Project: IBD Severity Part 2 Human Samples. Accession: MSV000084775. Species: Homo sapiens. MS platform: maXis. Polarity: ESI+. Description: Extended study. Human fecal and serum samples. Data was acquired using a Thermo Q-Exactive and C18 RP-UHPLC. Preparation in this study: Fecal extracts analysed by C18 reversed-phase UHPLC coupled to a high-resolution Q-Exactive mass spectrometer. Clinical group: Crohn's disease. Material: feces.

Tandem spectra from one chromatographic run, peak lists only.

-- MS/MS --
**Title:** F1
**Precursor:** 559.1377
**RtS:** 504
"mass/charge","Relative %"
"559.133","100"
"301.214","17"
"226.952","7"
"249.194","5"
"90.979","4"
"557.320","4"

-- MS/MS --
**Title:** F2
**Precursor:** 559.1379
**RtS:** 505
"mass/charge","Relative %"
"559.132","100"
"301.214","8"
"225.061","5"
"223.064","5"
"224.068","4"

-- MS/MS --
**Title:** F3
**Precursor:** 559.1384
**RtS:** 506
"mass/charge","Relative %"
"559.132","100"
"301.054","3"
"225.057","3"
"300.062","2"
"224.067","2"
"184.892","2"
"73.046","2"
"358.069","2"
"287.004","2"
"299.066","2"
"357.064","1"
"209.094","1"
"80.943","1"

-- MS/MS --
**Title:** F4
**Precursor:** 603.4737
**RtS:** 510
"mass/charge","Relative %"
"339.220","100"
"321.211","44"
"357.232","41"
"340.224","21"
"322.216","15"
"123.041","8"
"601.436","5"
"358.235","5"
"255.115","4"
"269.135","4"
"338.007","3"
"327.236","3"

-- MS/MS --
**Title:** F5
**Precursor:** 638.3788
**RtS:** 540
"mass/charge","Relative %"
"635.149","100"
"636.149","57"
"638.371","7"
"90.976","4"
"634.157","3"

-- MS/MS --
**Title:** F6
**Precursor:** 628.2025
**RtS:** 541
"mass/charge","Relative %"
"355.070","100"
"223.063","46"
"285.011","36"
"356.067","34"
"299.062","31"
"359.024","29"
"357.068","25"
"287.005","17"
"281.054","16"
"73.046","15"
"372.099","13"
"371.102","12"
"149.046","12"
"267.001","12"

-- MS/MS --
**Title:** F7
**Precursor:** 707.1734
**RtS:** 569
"mass/charge","Relative %"
"707.169","100"
"446.718","8"
"356.068","7"
"438.301","6"
"281.140","6"
"355.062","6"
"704.464","5"

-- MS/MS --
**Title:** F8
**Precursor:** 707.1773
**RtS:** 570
"mass/charge","Relative %"
"707.170","100"
"357.068","4"
"355.070","4"
"372.101","3"
"371.103","3"
"223.066","3"
"356.071","2"
"184.072","2"
"373.093","2"
"646.452","1"
"224.060","1"
"281.057","1"
"433.089","1"
"300.083","1"

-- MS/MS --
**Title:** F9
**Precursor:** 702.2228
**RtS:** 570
"mass/charge","Relative %"
"355.069","100"
"359.027","72"
"299.062","60"
"356.073","46"
"429.085","40"
"371.100","30"
"223.065","29"
"357.071","23"
"225.048","21"
"342.015","21"
"297.082","17"
"301.066","16"
"306.277","16"
"372.099","14"

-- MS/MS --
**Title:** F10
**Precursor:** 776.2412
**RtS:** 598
"mass/charge","Relative %"
"355.070","100"
"356.071","43"
"371.100","39"
"429.088","38"
"359.028","34"
"299.062","30"
"372.105","29"
"341.020","28"
"297.085","23"
"373.098","21"
"430.088","19"
"281.051","18"
"503.105","15"
"357.074","14"

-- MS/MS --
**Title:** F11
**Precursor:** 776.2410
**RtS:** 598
"mass/charge","Relative %"
"355.069","100"
"371.100","44"
"429.091","39"
"359.028","32"
"299.061","30"
"223.063","25"
"356.071","24"
"357.066","19"
"285.014","16"
"372.103","15"
"300.062","14"
"445.115","12"
"415.038","11"
"281.051","11"

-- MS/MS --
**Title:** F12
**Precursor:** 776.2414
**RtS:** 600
"mass/charge","Relative %"
"355.071","100"
"371.102","59"
"429.088","41"
"223.065","30"
"356.072","28"
"299.064","27"
"359.030","27"
"357.068","24"
"297.083","22"
"281.052","22"
"372.103","19"
"300.061","15"
"285.007","15"
"445.119","14"
